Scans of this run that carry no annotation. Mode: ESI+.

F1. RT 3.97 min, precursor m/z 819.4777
75.011 11
99.014 21
111.016 46
115.049 29
137.108 11
143.047 100
175.076 24
225.131 17
229.128 22
243.145 19

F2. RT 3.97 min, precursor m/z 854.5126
156.079 34
243.156 16
270.194 27
359.135 21
397.300 100
398.302 24
458.206 62
459.208 16
585.308 35
854.511 22

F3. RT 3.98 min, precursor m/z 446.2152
105.041 5
201.106 4
374.256 8
410.236 100
411.239 21
412.235 27
413.234 4
443.326 21
444.329 8
446.214 11

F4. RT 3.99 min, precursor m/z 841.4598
128.081 3
156.079 7
224.147 2
359.136 2
397.299 5
425.208 7
439.225 3
444.190 4
667.370 3
841.460 100

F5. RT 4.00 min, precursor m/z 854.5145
156.079 30
243.155 15
270.193 27
359.134 23
397.299 100
398.303 26
458.206 59
459.208 16
585.310 31
854.513 21

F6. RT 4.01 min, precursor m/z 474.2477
105.041 1
370.244 4
372.240 2
402.291 100
403.294 22
404.295 3
438.269 62
439.273 15
440.267 21
441.270 4

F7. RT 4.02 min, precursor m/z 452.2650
120.075 23
348.281 27
384.259 100
385.263 25
386.257 30
398.276 34
399.279 9
400.274 11
416.286 10
420.236 12

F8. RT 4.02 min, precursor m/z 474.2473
370.244 2
402.291 68
403.295 15
404.298 2
438.269 100
439.273 24
440.267 30
441.272 3

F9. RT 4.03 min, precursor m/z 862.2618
140.083 54
171.985 52
198.040 100
351.038 53
575.082 57
577.080 36
578.198 30
802.239 38
804.238 30
862.262 29

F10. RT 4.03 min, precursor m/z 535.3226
279.144 34
280.148 4
311.285 1
392.196 1
402.294 1
438.270 4
439.270 1
440.265 2
532.391 2
535.321 100

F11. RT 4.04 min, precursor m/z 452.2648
120.075 18
348.281 15
384.259 100
385.263 24
386.257 30
398.275 34
399.279 8
400.273 10
416.287 9
420.237 11

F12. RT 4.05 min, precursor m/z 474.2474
402.291 51
403.295 11
404.297 2
438.269 100
439.273 23
440.267 29
441.271 4

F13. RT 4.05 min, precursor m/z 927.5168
402.292 7
438.270 100
439.273 25
440.268 31
441.271 7
474.247 23
475.251 6
476.245 13
477.247 3
478.243 2

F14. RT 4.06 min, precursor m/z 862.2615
140.083 52
171.985 43
198.040 100
351.038 50
575.083 45
577.079 35
578.197 29
802.238 34
860.465 33
862.260 28

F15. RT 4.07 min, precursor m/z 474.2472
402.291 44
403.294 10
404.297 1
438.269 100
439.273 24
440.267 30
441.270 4

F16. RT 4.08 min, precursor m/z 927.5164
402.291 4
438.270 100
439.273 26
440.268 30
441.271 7
474.247 22
475.250 5
476.245 13
477.247 3
478.242 2

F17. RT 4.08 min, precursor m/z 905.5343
384.260 33
416.287 37
420.237 80
421.240 20
422.235 48
434.254 33
436.252 19
452.265 100
453.268 25
454.262 63

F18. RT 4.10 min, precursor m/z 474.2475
402.292 42
403.295 10
404.298 1
438.269 100
439.273 24
440.267 30
441.271 4

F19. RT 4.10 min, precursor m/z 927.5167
402.292 4
438.270 100
439.273 25
440.268 30
441.271 7
474.247 22
475.251 6
476.245 13
477.248 3
478.243 2

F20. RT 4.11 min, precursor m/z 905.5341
120.075 18
384.260 30
416.287 35
420.238 79
422.235 47
434.254 33
436.251 19
452.265 100
453.268 26
454.262 61

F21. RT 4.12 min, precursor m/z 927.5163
402.292 4
438.270 100
439.273 25
440.268 30
441.271 7
474.247 20
475.251 5
476.245 12
477.247 3
478.242 2

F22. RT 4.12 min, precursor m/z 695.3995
265.128 1
279.144 3
399.280 1
439.226 12
440.228 3
521.307 2
522.310 1
695.399 100

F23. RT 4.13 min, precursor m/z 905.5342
384.259 31
416.287 35
420.237 81
421.241 20
422.235 47
434.254 34
436.252 19
452.265 100
453.267 26
454.262 62

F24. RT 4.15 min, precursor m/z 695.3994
265.128 1
279.144 4
280.148 1
439.226 16
440.229 4
441.231 1
521.306 2
522.309 1
695.399 100

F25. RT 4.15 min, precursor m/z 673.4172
99.015 27
111.016 41
115.048 35
137.108 26
143.046 100
161.111 26
207.120 27
221.137 31
225.132 37
257.161 23

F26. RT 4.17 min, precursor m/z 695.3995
265.128 1
279.145 4
280.149 1
439.226 16
440.230 4
441.232 1
521.306 2
522.311 1
695.399 100

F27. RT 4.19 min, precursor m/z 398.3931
97.071 5
100.082 9
130.097 100
131.101 9
166.137 6
283.170 5
362.371 8
380.383 21
381.383 5
398.392 68

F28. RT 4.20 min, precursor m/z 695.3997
265.128 1
279.145 5
280.148 1
439.226 17
440.229 4
441.232 1
521.306 2
522.311 1
695.400 100

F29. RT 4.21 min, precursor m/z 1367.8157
695.400 100
695.752 1
696.147 1
696.403 44
697.406 11
698.407 2

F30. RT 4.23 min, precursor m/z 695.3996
265.128 1
279.144 4
280.148 1
439.226 14
440.230 3
521.306 2
522.309 1
695.400 100

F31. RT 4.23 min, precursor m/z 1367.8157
695.400 100
695.752 1
696.146 1
696.403 43
697.406 11
698.407 2

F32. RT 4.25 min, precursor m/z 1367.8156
695.400 100
696.403 42
697.405 10
698.407 2

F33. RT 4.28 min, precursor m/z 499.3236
85.033 52
109.073 41
137.108 43
147.094 91
161.110 100
165.106 36
207.121 50
221.136 46
404.205 61
430.209 36

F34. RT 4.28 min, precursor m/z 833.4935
99.015 19
111.016 36
115.048 26
137.108 11
143.046 100
175.076 29
207.120 16
225.132 24
243.144 31
485.307 9

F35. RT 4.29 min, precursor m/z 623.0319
331.945 8
393.964 14
413.971 10
415.967 9
455.983 13
475.991 15
477.985 25
540.004 71
558.016 22
623.032 100

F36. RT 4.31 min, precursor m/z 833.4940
99.015 19
111.016 38
115.048 24
137.108 12
143.046 100
144.050 9
175.076 26
207.120 15
225.132 23
243.144 30

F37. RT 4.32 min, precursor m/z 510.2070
237.205 7
400.276 5
436.254 100
437.257 26
438.252 33
439.254 7
472.231 39
473.235 9
474.229 25
475.232 6

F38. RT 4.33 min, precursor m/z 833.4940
75.011 9
99.015 17
111.016 38
115.048 25
137.108 12
143.046 100
175.076 27
207.120 15
225.132 22
243.144 30

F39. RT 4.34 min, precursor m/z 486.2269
120.075 25
382.244 37
418.221 100
419.224 21
420.219 53
432.239 34
434.237 17
450.246 11
454.199 14
456.196 13

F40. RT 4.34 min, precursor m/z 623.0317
331.944 9
393.964 16
413.971 10
415.967 10
455.984 14
475.990 15
477.985 28
540.004 79
558.015 25
623.031 100

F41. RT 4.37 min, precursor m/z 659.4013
99.015 24
101.030 16
111.016 36
115.048 28
141.067 17
143.046 100
173.112 52
207.120 32
225.132 29
243.145 28

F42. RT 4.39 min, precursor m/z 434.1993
153.038 12
344.232 29
345.235 7
380.210 100
381.213 25
382.207 32
398.221 33
399.224 8
400.219 11
434.199 6

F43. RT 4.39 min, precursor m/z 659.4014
99.015 19
111.016 39
115.048 32
137.108 24
143.046 100
173.112 91
207.119 30
224.149 19
225.131 19
243.144 27

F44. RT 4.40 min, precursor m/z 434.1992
153.038 13
344.232 23
345.235 5
380.210 100
381.213 25
382.208 32
398.221 32
399.224 7
400.219 10
434.199 5

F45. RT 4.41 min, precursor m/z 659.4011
99.015 26
111.016 53
115.048 36
143.046 100
173.112 79
175.076 26
207.120 49
224.149 28
225.132 32
243.145 28

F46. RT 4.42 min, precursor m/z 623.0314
393.964 16
413.972 10
415.967 10
455.983 15
475.990 16
477.986 30
540.004 76
541.007 8
558.016 25
623.032 100

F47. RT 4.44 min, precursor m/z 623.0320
331.944 11
393.964 21
413.972 12
415.967 12
455.983 17
475.990 18
477.986 33
540.004 90
558.015 29
623.032 100

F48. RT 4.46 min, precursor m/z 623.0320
393.964 16
413.971 10
415.966 11
455.983 15
475.991 16
477.986 29
540.004 79
558.015 26
589.344 11
623.032 100

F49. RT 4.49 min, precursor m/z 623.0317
393.964 18
413.971 11
415.967 12
455.984 16
475.989 19
477.986 34
540.004 85
558.015 27
589.345 12
623.032 100

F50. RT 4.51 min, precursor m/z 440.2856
153.037 14
345.234 12
381.213 23
382.207 100
383.210 50
384.207 21
400.218 26
404.307 49
405.310 13
440.284 16

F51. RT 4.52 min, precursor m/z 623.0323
393.964 17
413.970 11
415.967 11
455.982 15
475.991 18
477.985 32
540.004 82
558.015 27
589.345 16
623.031 100

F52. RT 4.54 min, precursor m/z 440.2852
153.037 2
381.214 2
382.208 11
383.209 5
384.205 3
400.219 2
404.307 100
405.310 26
406.313 3
440.284 17

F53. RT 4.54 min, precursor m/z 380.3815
97.036 8
152.121 18
166.138 41
173.112 17
185.113 9
350.295 15
362.370 100
363.374 23
364.351 8
380.382 93

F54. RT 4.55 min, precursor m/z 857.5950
404.307 100
405.311 25
406.314 3
440.285 37
441.288 9
442.283 11
443.287 2
855.479 1

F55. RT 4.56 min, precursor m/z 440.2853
368.176 1
382.208 2
383.208 1
404.150 1
404.307 100
405.310 26
406.314 3
440.285 19

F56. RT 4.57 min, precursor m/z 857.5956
404.307 100
405.311 25
406.314 3
440.285 38
441.289 9
442.283 11
443.286 2
855.474 2

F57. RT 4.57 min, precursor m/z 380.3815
96.051 6
97.035 6
152.121 18
166.137 53
292.288 8
306.304 7
350.296 8
362.370 100
363.373 26
380.381 100

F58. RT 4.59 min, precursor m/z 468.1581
358.211 16
378.194 68
379.197 17
380.192 20
414.172 100
415.176 24
416.170 61
430.167 40
432.178 52
434.179 27

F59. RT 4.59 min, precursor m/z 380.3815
97.035 9
152.121 22
166.138 51
232.059 9
306.305 8
350.298 8
362.370 100
363.374 20
364.348 6
380.381 92

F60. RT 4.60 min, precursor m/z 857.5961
404.307 100
405.310 23
406.313 3
440.285 14
441.289 4
442.283 4
855.475 1

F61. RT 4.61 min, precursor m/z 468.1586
358.212 17
378.194 74
379.198 17
380.192 21
414.172 100
415.176 24
416.170 61
430.168 38
432.177 48
434.179 25

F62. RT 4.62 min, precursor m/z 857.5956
404.307 100
405.310 26
406.315 3
440.284 14
441.288 3
442.283 4
855.478 3

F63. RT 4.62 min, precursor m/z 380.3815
97.035 7
152.121 21
166.137 46
232.061 13
292.288 7
306.306 8
350.298 10
362.369 100
363.373 26
380.381 96

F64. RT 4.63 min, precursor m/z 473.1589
153.038 16
378.194 47
379.198 15
380.192 45
414.172 31
416.170 100
417.173 35
418.167 28
432.179 14
434.179 38

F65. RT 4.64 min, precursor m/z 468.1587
153.038 17
378.194 76
379.198 16
380.192 22
414.172 100
415.176 24
416.170 61
430.168 38
432.177 48
434.179 24

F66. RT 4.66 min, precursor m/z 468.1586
358.212 16
378.194 73
379.198 17
380.192 20
414.172 100
415.176 25
416.170 61
430.168 38
432.178 48
434.179 25

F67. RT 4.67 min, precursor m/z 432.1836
169.035 7
182.044 8
360.227 100
361.230 24
362.228 5
396.205 78
397.208 20
398.203 27
399.206 3
432.182 6

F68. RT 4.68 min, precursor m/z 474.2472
379.198 33
380.192 71
381.195 33
416.170 100
417.173 71
418.167 80
434.180 33
435.183 25
436.178 29
438.270 34

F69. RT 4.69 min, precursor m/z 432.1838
126.011 3
169.035 9
182.044 9
360.228 50
361.231 12
396.206 100
397.209 25
398.203 33
399.206 5
432.184 5

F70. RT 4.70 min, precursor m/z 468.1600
153.038 16
378.194 74
379.197 17
380.192 22
414.172 100
415.176 23
416.170 59
430.168 15
432.181 40
434.180 21

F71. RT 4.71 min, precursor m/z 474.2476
379.196 12
380.192 17
416.170 27
417.173 18
418.168 23
434.180 9
438.269 100
439.272 24
440.267 30
474.246 17

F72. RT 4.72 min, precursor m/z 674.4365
220.117 20
224.148 14
260.112 20
320.173 8
374.187 12
434.247 14
501.289 15
519.301 9
614.376 7
674.436 100

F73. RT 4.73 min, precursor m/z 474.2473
380.193 5
402.291 10
416.171 6
417.175 3
418.167 4
438.268 100
439.272 25
440.267 29
441.269 3
474.246 14

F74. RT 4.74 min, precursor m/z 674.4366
220.116 17
224.148 13
260.112 19
320.172 6
374.188 12
434.247 14
501.290 14
519.302 8
614.377 6
674.436 100

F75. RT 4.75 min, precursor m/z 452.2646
120.075 30
382.209 35
384.259 71
385.263 20
386.257 22
398.276 22
418.188 100
420.237 86
422.235 55
434.252 27

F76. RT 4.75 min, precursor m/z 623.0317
393.963 18
413.971 11
415.965 13
455.982 14
475.990 16
477.985 32
540.004 86
541.006 10
558.015 26
623.032 100

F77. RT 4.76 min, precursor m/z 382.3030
109.073 3
133.077 4
159.094 20
169.125 3
173.112 11
185.113 5
300.221 42
301.224 6
380.382 93
382.303 100

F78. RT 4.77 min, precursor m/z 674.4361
220.117 21
224.148 14
260.112 17
320.172 7
374.187 13
434.246 13
501.290 15
519.301 10
614.377 8
674.436 100

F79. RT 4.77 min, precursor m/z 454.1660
382.210 42
383.214 9
384.260 19
385.264 5
398.275 7
418.189 100
419.191 27
420.186 31
420.235 8
422.236 5

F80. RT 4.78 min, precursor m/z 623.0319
331.944 9
393.965 19
413.971 11
415.967 9
455.983 15
475.990 17
477.985 29
540.004 85
558.015 27
623.031 100

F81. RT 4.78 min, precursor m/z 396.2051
95.055 4
126.011 14
168.026 6
169.035 24
170.041 6
182.043 21
217.178 4
360.227 41
361.229 8
396.205 100

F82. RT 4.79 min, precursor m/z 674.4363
220.116 24
224.148 16
260.112 21
320.173 7
374.187 13
434.246 13
501.290 16
519.301 10
614.378 8
674.435 100

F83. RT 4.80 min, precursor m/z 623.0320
393.964 15
413.971 10
415.967 11
455.983 15
475.990 17
477.985 28
540.004 83
541.007 9
558.015 27
623.032 100

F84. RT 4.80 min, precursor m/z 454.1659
382.211 35
383.216 7
384.209 3
384.260 10
398.279 4
418.188 100
419.190 29
420.185 34
421.187 5
452.440 4

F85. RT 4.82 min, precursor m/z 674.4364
220.117 23
224.148 16
260.112 21
320.173 7
374.188 13
434.246 16
501.291 16
519.302 10
614.380 6
674.436 100

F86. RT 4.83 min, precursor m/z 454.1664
382.209 29
383.215 8
384.259 8
386.255 3
418.188 100
419.192 21
420.187 32
420.233 3
421.189 4
452.441 3

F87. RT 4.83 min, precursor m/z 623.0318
331.944 9
393.963 21
413.971 12
415.967 12
455.983 17
475.991 17
477.985 32
540.004 88
558.015 26
623.031 100

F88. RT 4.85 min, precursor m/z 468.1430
169.034 9
394.190 75
395.193 20
396.188 27
430.168 100
431.171 26
432.165 66
433.168 16
434.163 12
468.142 9

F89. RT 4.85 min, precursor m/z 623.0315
331.944 10
393.965 17
413.970 10
415.966 11
455.982 14
475.990 18
477.986 33
540.004 84
558.014 27
623.031 100

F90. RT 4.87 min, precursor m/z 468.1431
169.034 11
182.044 10
394.190 83
395.193 22
396.187 30
430.168 100
431.171 26
432.165 66
433.168 15
434.163 12

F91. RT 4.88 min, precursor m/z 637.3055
337.014 30
393.080 34
469.114 7
525.178 37
526.181 11
551.263 16
552.268 7
581.242 100
582.245 32
637.305 35

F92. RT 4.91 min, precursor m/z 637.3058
147.093 8
337.014 31
393.080 38
469.113 8
525.178 40
526.182 11
551.264 11
581.242 100
582.245 33
637.305 34

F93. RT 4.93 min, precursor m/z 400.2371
152.030 7
153.038 23
304.198 7
346.247 100
347.250 23
364.258 23
382.226 59
383.229 15
384.223 21
400.236 14

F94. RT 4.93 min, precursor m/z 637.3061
337.015 32
393.079 35
469.114 9
525.177 40
526.182 13
551.262 13
581.241 100
582.245 34
634.312 14
637.305 36

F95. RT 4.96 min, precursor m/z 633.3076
531.236 8
532.245 7
551.262 8
573.283 4
575.299 3
581.241 7
591.260 66
592.263 28
593.268 7
633.308 100

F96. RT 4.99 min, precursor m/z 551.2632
396.260 18
432.238 50
433.242 13
434.235 30
476.217 31
503.241 22
514.245 11
521.251 27
549.248 72
551.263 100

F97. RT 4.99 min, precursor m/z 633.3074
487.243 2
531.238 7
532.241 5
533.251 2
573.286 3
591.184 2
591.260 70
592.263 27
593.265 5
633.307 100

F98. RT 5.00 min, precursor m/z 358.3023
79.022 2
103.025 3
105.041 100
106.045 8
121.074 2
122.070 17
148.052 6
190.104 2
204.121 2
358.302 23

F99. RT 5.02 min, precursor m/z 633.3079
531.235 7
532.245 6
575.266 6
591.188 6
591.261 72
592.189 6
592.263 24
593.267 6
631.396 6
633.306 100

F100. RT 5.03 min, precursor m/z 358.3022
79.022 2
103.025 3
105.041 100
106.045 9
122.070 14
135.092 2
148.053 4
190.103 2
204.120 2
358.302 18

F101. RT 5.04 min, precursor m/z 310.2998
83.054 1
88.045 3
102.062 3
116.080 2
228.216 100
229.219 13
230.222 2
310.299 16

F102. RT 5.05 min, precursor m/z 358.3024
79.022 2
95.055 1
103.025 3
105.041 100
106.045 8
122.070 13
148.052 4
190.104 2
204.120 2
358.302 16

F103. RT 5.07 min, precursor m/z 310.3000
88.045 3
102.062 3
116.080 1
228.216 100
229.220 14
230.223 1
310.300 15

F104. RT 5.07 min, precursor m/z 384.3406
88.045 4
102.062 3
120.076 14
142.062 2
352.312 100
353.316 24
354.319 3
366.329 30
367.332 8
384.338 5

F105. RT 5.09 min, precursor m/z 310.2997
88.045 4
102.062 4
116.080 1
228.216 100
229.220 14
310.299 15

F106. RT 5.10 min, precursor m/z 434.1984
153.038 28
338.162 10
380.210 100
381.213 24
382.208 33
396.205 13
416.188 77
417.191 20
418.185 53
434.198 27

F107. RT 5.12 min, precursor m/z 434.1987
153.038 27
338.162 11
380.210 100
381.213 24
382.207 32
396.205 12
416.188 72
417.192 20
418.186 51
434.198 24

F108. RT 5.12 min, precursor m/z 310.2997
88.045 3
102.062 3
116.080 2
228.216 100
229.219 13
230.223 1
310.299 15

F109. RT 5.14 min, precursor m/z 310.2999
83.053 1
88.044 3
102.062 4
116.080 1
228.216 100
229.219 13
230.223 1
310.300 13

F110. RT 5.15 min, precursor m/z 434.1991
152.030 8
153.038 29
338.161 10
380.210 100
381.213 24
382.207 32
416.188 75
417.191 20
418.185 52
434.199 24

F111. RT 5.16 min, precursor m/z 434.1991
152.030 9
153.038 29
338.161 11
380.210 100
381.213 25
382.208 30
416.188 76
417.191 20
418.185 51
434.199 22

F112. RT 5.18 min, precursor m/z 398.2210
126.012 5
168.027 2
169.034 10
170.041 2
182.044 8
304.199 2
362.243 100
363.246 22
364.244 5
398.221 30

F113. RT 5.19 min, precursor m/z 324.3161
71.052 7
88.081 18
142.099 8
156.116 24
170.133 22
184.150 18
198.167 12
212.183 8
254.233 8
324.316 100

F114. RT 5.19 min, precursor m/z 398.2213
126.011 5
168.026 3
169.034 12
170.041 3
182.044 9
304.198 3
362.243 100
363.246 23
364.244 5
398.221 41

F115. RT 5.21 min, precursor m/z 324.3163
71.052 7
88.081 18
142.098 9
156.116 24
170.133 22
184.150 17
198.167 13
212.183 7
254.234 9
324.316 100

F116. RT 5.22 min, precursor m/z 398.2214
126.011 6
168.027 3
169.034 11
170.041 3
182.044 9
304.198 3
362.243 100
363.246 23
364.243 5
398.221 47

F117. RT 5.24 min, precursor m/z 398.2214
126.011 9
168.027 4
169.034 15
170.041 4
182.044 11
304.198 4
362.243 100
363.246 23
364.243 5
398.221 59

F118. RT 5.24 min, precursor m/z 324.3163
71.052 9
88.081 19
114.065 8
142.098 8
156.116 23
170.133 24
184.150 17
198.167 9
254.234 8
324.316 100

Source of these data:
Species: Moorena bouillonii
Mass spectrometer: impact HD
Extract: dichloromethane-methanol (2:1)
Material: cyanobacterial biomass
Setting: Guam
Shrimp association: shrimp
Latitude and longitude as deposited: 13.44 N, 144.63 E
Study: Moorena bouillonii extracts
